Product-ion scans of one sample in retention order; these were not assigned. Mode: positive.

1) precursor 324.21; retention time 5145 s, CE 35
212.01 3
268.14 100

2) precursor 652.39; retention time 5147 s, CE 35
191.03 3
227.12 4
247.22 3
317.25 6
318.16 2
371.09 100
547.41 2
616.01 5
617.10 6
633.49 3
634.42 5

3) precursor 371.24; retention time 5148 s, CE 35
108.93 9
126.93 33
133.01 6
134.99 11
144.92 37
149.09 5
189.18 10
191.15 25
207.16 11
209.10 44
227.13 20
263.12 6
271.20 8
275.19 5
277.21 9
289.20 17
299.19 14
305.27 27
317.26 100
335.29 30
353.24 66
355.15 10

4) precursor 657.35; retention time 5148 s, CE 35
286.99 5
393.27 100
411.27 6
638.40 2
639.35 4

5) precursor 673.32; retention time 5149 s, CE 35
351.30 15
408.30 23
409.32 79
411.13 18
417.37 18
422.41 24
455.06 15
501.16 49
515.57 16
611.47 26
612.22 28
614.92 20
618.33 29
623.93 24
633.77 34
637.40 49
641.32 38
643.12 16
644.41 18
654.78 61
655.40 100
656.00 26

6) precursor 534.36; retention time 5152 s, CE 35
184.05 92
197.05 13
222.64 9
281.66 10
282.51 7
326.18 14
335.50 10
339.17 11
375.36 16
393.33 100
448.77 10
455.02 8
473.27 8
474.23 30
485.37 7
487.79 18
489.59 14
498.19 10
499.10 35
500.08 8
516.38 53
525.32 22

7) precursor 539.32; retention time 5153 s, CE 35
184.99 23
203.03 100
259.09 59
260.22 13
270.62 7
276.98 9
281.04 6
339.15 8
345.33 10
377.32 32
379.12 6
399.55 10
406.78 8
423.72 8
459.12 8
493.82 9
503.18 12
509.38 7
521.18 34
522.01 11
524.14 6
539.49 6

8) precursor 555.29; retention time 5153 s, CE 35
228.07 13
320.80 16
325.12 19
367.11 11
379.23 17
433.17 13
440.65 19
451.13 16
452.17 17
476.70 18
481.44 37
491.66 31
493.25 20
495.52 29
512.15 11
514.18 21
523.74 18
536.29 25
537.21 100
537.96 13
539.32 29
545.98 14

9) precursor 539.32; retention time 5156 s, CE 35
185.01 16
185.87 6
203.06 100
223.19 8
259.12 70
260.00 8
268.21 6
282.38 7
321.36 7
349.03 9
367.18 7
377.23 57
378.62 5
395.42 7
422.27 6
477.34 6
479.09 12
492.65 5
495.61 15
520.51 7
521.42 26
522.27 7

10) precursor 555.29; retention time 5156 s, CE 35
197.25 17
253.40 9
271.13 14
275.05 9
293.17 11
302.07 9
312.33 10
328.17 9
363.12 10
366.30 9
379.22 14
409.22 19
422.68 19
467.41 29
494.60 11
509.13 18
512.74 10
518.85 13
524.19 12
536.07 28
537.07 100
538.01 18

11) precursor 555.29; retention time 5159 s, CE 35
251.18 19
259.15 21
289.22 15
306.74 12
309.36 12
351.38 15
367.31 11
393.19 20
424.31 43
449.22 13
453.32 17
476.59 17
477.78 40
487.96 16
496.27 11
497.44 13
499.37 15
505.30 20
519.13 20
523.36 17
536.59 16
537.20 100

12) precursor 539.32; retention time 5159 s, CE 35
184.95 22
203.03 100
204.09 17
221.22 5
253.18 17
259.06 88
303.38 5
307.24 9
349.39 5
369.33 7
377.40 72
410.23 7
438.36 10
461.37 5
465.46 5
479.18 9
489.31 11
493.52 5
503.39 5
507.29 6
520.65 15
521.34 35

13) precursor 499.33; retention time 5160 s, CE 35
245.24 10
255.24 5
263.22 11
269.28 6
287.23 4
305.22 5
311.25 6
317.30 7
335.32 11
337.25 100
343.12 5
347.35 7
353.36 10
365.31 5
371.22 16
389.31 10
407.23 8
421.34 5
427.29 8
445.41 26
463.32 28
481.29 41

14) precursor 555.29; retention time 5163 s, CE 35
171.11 11
310.24 20
333.44 9
364.25 8
369.38 11
386.39 10
441.41 8
452.29 10
453.02 12
465.63 11
492.02 8
494.24 9
495.50 29
498.59 9
509.03 16
509.80 14
515.11 28
519.07 11
529.45 14
537.15 38
538.46 100
539.33 15

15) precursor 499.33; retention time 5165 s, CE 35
183.04 5
245.25 14
263.21 17
301.25 4
317.30 6
319.36 5
329.37 6
335.36 12
337.22 100
343.27 5
353.27 12
365.41 9
367.28 5
371.27 23
379.32 4
389.34 13
406.99 7
427.34 12
441.30 4
445.40 39
463.29 26
481.32 51

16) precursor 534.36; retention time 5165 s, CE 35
161.19 6
184.15 7
184.87 10
218.15 15
251.32 9
328.95 9
333.76 15
337.26 13
356.11 16
365.07 12
377.35 12
405.42 11
415.39 12
441.25 7
445.64 14
447.38 21
461.43 16
477.39 19
495.28 7
500.44 14
517.43 100
518.45 8

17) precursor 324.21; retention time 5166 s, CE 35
212.06 4
268.13 100

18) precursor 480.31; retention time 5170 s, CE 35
216.05 2
339.31 60
418.95 6
444.48 3
458.06 2
462.19 100

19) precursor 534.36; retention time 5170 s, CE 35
183.99 15
185.07 27
202.45 15
282.31 27
284.47 14
343.50 14
355.93 21
362.88 23
375.10 16
377.25 31
403.29 14
415.54 15
443.48 18
461.11 15
470.38 36
473.74 25
474.36 16
489.57 25
500.45 16
504.48 23
516.42 20
517.32 100

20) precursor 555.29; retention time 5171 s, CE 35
239.32 37
257.34 31
270.58 20
283.77 20
313.24 29
339.24 35
383.11 31
390.52 28
395.48 35
425.29 68
435.55 24
467.45 36
478.55 41
482.62 24
493.65 24
510.30 42
512.51 20
519.65 30
521.45 43
537.42 45
538.06 100
539.05 72

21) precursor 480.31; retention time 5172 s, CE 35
339.39 84
419.11 9
430.85 3
462.20 100

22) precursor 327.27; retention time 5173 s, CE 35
110.34 2
128.95 4
142.97 4
200.03 2
213.07 3
214.16 4
228.05 3
249.29 4
250.27 8
282.31 6
292.12 5
310.19 100

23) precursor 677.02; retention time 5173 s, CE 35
264.76 22
267.07 21
337.23 18
347.28 19
392.28 27
397.31 40
416.67 17
443.32 27
450.38 22
467.36 38
533.98 21
546.14 17
590.64 21
601.15 22
613.23 33
614.15 19
626.47 34
641.07 37
649.27 23
658.29 61
659.56 100
660.66 22

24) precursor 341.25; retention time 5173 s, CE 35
109.04 2
122.93 2
134.94 2
221.01 3
249.14 3
273.06 3
301.25 3
307.24 10
325.21 100

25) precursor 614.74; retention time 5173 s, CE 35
220.93 24
238.07 26
286.34 25
298.10 30
353.12 34
367.11 36
400.24 37
497.31 34
521.00 24
525.10 30
540.93 36
547.01 45
555.63 22
561.44 52
568.28 62
569.80 25
570.77 44
575.42 36
578.26 32
584.11 28
596.11 100
597.37 74

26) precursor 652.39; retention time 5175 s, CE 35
187.22 5
223.47 7
262.00 5
309.26 23
325.50 10
331.34 5
337.21 5
367.54 5
371.22 38
385.18 100
422.37 12
429.42 5
481.27 6
552.03 7
592.41 4
606.23 7
611.12 4
615.67 5
617.14 9
633.58 51
634.50 34
635.39 6

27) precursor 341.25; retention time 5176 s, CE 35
247.26 3
297.09 2
301.21 3
307.21 10
325.21 100

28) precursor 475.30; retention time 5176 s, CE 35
327.13 3
345.25 3
363.21 17
387.09 4
419.20 100
429.39 2
439.19 3
457.29 24

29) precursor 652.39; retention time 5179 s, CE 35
223.06 5
241.27 10
265.21 5
307.31 5
309.17 5
371.25 17
385.20 100
429.03 5
463.66 5
562.29 6
564.06 3
594.49 11
599.45 10
607.57 10
608.45 5
609.60 5
615.87 5
616.56 7
617.23 18
633.52 49
634.53 18
635.48 6

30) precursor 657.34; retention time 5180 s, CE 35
273.19 5
393.29 5
407.23 100
408.16 2
425.27 4
638.81 4

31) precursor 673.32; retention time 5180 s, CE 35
311.17 22
340.66 15
385.31 15
409.30 27
423.26 69
427.22 65
469.53 20
511.25 17
523.28 20
526.23 16
547.05 36
556.13 38
559.66 16
572.08 27
598.88 15
606.43 34
613.42 42
625.26 15
627.03 41
629.34 38
636.38 32
655.42 100

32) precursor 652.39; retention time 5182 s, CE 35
232.98 5
248.92 3
307.33 3
327.17 3
371.34 7
385.16 100
401.04 4
467.38 3
479.45 5
484.52 3
519.22 3
525.66 6
533.12 4
569.31 3
578.55 6
606.04 10
611.26 13
615.76 8
616.73 8
633.45 5
634.49 24
635.46 10

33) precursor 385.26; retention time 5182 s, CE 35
126.95 32
135.08 6
144.93 53
205.13 66
219.11 7
221.10 10
223.15 90
237.06 6
240.99 33
265.15 18
285.19 10
291.34 19
303.20 11
311.19 9
313.20 14
319.28 41
321.43 6
325.33 18
331.20 88
343.32 8
349.39 28
367.18 100

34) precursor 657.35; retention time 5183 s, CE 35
273.04 5
393.34 10
407.23 100
425.30 8
586.73 2
638.51 2
639.37 9

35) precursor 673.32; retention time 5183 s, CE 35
215.04 16
333.40 22
334.20 16
351.12 19
417.61 20
423.26 18
427.43 35
482.23 21
543.30 23
554.61 15
575.21 25
581.70 23
593.89 21
597.57 19
613.27 16
615.77 15
627.08 31
641.40 39
642.27 37
654.90 100
655.73 37
664.76 15

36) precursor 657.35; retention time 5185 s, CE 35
272.94 5
393.26 4
407.31 100
425.28 4
638.56 4
639.55 4

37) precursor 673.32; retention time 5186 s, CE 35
267.25 11
281.11 16
353.04 13
366.99 17
373.01 15
427.18 40
464.09 11
489.45 12
523.21 15
557.23 11
585.34 20
596.32 12
597.10 14
605.42 20
608.68 14
613.52 18
627.39 19
629.76 14
641.30 29
654.34 13
655.28 100
656.28 27

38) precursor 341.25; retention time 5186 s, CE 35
108.98 2
122.98 2
221.07 3
247.23 3
307.26 7
325.18 100

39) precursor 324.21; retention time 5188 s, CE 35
212.04 4
268.12 100

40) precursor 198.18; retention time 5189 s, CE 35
66.81 21
68.90 45
71.92 21
78.83 26
80.92 58
82.92 86
85.93 18
92.84 40
94.86 58
96.98 100
99.97 33
106.95 52
110.89 38
113.97 25
120.99 65
125.01 19
127.95 29
142.00 15
156.03 18
163.04 14
180.17 42
181.09 14

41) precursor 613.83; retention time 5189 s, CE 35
269.07 18
270.13 14
278.94 13
281.11 17
307.35 32
350.01 19
415.53 17
455.23 21
517.45 16
521.20 16
539.51 40
540.62 14
553.42 28
555.37 16
569.48 13
577.02 36
578.26 18
582.47 13
585.43 16
589.47 15
595.19 100
596.36 48

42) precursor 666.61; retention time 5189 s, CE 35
203.15 15
279.17 11
287.16 42
317.94 25
327.60 13
339.39 16
385.06 16
397.81 9
447.21 10
461.32 13
521.42 11
532.28 12
535.08 42
578.81 10
593.56 22
605.27 10
613.07 13
621.82 18
630.63 12
647.89 23
648.55 100
649.40 11

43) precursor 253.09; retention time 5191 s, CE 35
122.99 8
128.86 14
150.88 100
152.00 7
167.12 7
169.05 4
175.08 12
176.99 6
178.87 6
193.07 9
195.06 15
197.08 16
207.06 14
209.19 6
211.13 12
217.17 12
222.89 5
225.02 23
235.05 63
238.08 17
239.21 5
253.13 25

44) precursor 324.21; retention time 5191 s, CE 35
212.02 3
268.12 100

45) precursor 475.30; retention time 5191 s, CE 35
154.81 2
197.06 2
239.02 3
275.26 6
310.29 3
323.04 3
363.18 33
377.21 5
401.21 5
415.24 3
419.22 100
429.55 8
433.32 2
441.28 3
455.91 3
456.55 2
457.30 27

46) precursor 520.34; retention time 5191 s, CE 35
183.92 55
258.26 3
502.41 100
503.43 7

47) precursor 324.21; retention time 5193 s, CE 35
212.06 3
268.13 100

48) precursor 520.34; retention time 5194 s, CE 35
183.98 54
474.26 2
484.29 3
501.24 2
502.29 100
503.38 3
520.67 3

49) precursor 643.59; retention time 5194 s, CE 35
296.47 40
335.15 26
345.30 51
355.78 61
365.16 55
405.12 27
424.25 31
427.18 48
437.23 46
445.37 27
457.45 29
497.25 48
537.66 25
544.92 38
551.39 39
566.66 32
596.97 63
598.48 40
608.34 42
624.80 100
625.47 95
626.40 24

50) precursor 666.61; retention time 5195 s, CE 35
251.11 27
262.44 21
287.15 67
312.90 16
419.17 18
421.33 27
535.22 57
550.10 50
553.37 50
554.21 22
555.82 67
565.44 43
567.35 49
592.16 16
599.41 28
600.83 25
602.88 18
610.58 74
619.19 35
619.95 31
634.48 42
648.42 100

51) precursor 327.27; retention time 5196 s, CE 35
128.94 3
130.00 3
143.89 2
214.10 5
228.18 4
249.41 2
250.22 4
282.23 9
292.20 4
300.18 4
310.19 100
311.02 4

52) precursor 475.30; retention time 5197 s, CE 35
249.01 2
253.20 4
284.92 3
305.32 3
325.32 2
334.42 3
342.74 4
349.20 2
363.20 36
391.15 5
401.19 5
419.20 100
457.08 13
457.81 3
458.57 3
466.37 5

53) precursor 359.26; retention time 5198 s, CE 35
120.95 5
187.05 2
245.10 2
247.22 8
251.27 10
255.24 2
265.22 16
284.99 4
317.58 2
331.52 2
341.19 100
344.24 3

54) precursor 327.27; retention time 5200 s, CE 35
111.02 2
128.88 3
129.88 3
143.91 2
155.95 2
213.01 4
214.12 3
228.12 3
249.26 3
250.21 7
282.18 7
292.12 4
300.08 2
310.16 100
311.09 3

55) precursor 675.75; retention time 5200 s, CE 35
242.35 21
253.14 29
325.23 35
349.37 36
354.81 38
367.68 27
389.24 33
409.00 58
428.92 21
447.98 32
460.84 42
487.70 22
520.32 23
577.13 34
580.25 19
585.37 100
597.94 20
639.11 39
643.10 53
657.37 97
658.30 74
659.64 26

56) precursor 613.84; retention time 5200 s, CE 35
278.89 21
286.84 27
305.47 38
330.42 27
349.31 27
365.61 24
381.20 26
397.39 22
415.24 19
425.22 23
482.16 26
507.20 30
514.11 33
524.61 43
540.80 24
542.12 32
548.31 29
560.14 22
567.00 24
595.35 48
596.74 100
613.77 19

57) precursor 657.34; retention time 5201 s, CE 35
237.19 4
306.43 10
337.43 13
365.14 4
407.30 9
408.35 12
431.34 5
437.70 4
478.38 2
517.35 100
560.55 6
615.24 14
621.08 2
640.34 56
641.40 5

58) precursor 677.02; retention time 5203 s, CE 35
323.10 10
326.99 10
346.13 17
361.44 16
417.37 14
454.74 10
460.42 14
462.66 14
469.66 17
478.96 15
488.90 17
512.14 50
517.23 16
538.96 10
607.03 19
613.73 11
618.46 16
619.50 25
630.95 27
640.91 31
658.39 100
659.46 64

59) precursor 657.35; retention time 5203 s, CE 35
306.17 11
337.41 19
365.23 6
407.35 6
408.30 13
426.36 2
431.32 5
517.39 100
560.58 4
609.32 2
615.33 14
640.47 58

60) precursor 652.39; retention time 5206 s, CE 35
283.09 6
296.04 6
298.96 8
309.37 7
349.23 5
365.38 5
385.20 100
423.25 6
481.90 5
506.48 10
546.76 8
551.09 4
586.31 7
591.82 5
593.66 4
603.23 6
615.17 13
616.29 5
633.55 32
634.36 14
635.36 15
642.55 5

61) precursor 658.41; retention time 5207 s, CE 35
306.22 6
335.26 2
337.28 12
365.44 2
407.42 5
408.36 14
431.30 2
517.33 100
615.47 11
639.89 11
640.56 39
641.49 4

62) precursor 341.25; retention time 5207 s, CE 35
122.85 2
145.05 2
150.99 3
163.02 2
209.15 3
220.98 8
247.18 3
263.16 3
269.28 3
287.25 4
297.25 3
301.18 3
307.24 6
325.18 100

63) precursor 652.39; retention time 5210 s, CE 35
232.58 5
233.29 3
313.14 3
319.39 6
324.32 3
331.37 7
367.24 5
371.29 4
385.18 100
385.79 5
452.52 5
520.60 3
539.47 6
581.95 4
589.69 4
591.20 5
596.98 5
602.05 6
617.11 14
633.62 28
634.82 20
635.69 5

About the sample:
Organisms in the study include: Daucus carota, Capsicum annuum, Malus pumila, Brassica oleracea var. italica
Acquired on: LTQ-FT (Thermo Fisher Scientific)
This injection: organism: Capsicum annuum; tissue: fruit; isolate: KDRI2022_SE62_KP008
Project: LC-MS analysis of 15 vegetables and fruits
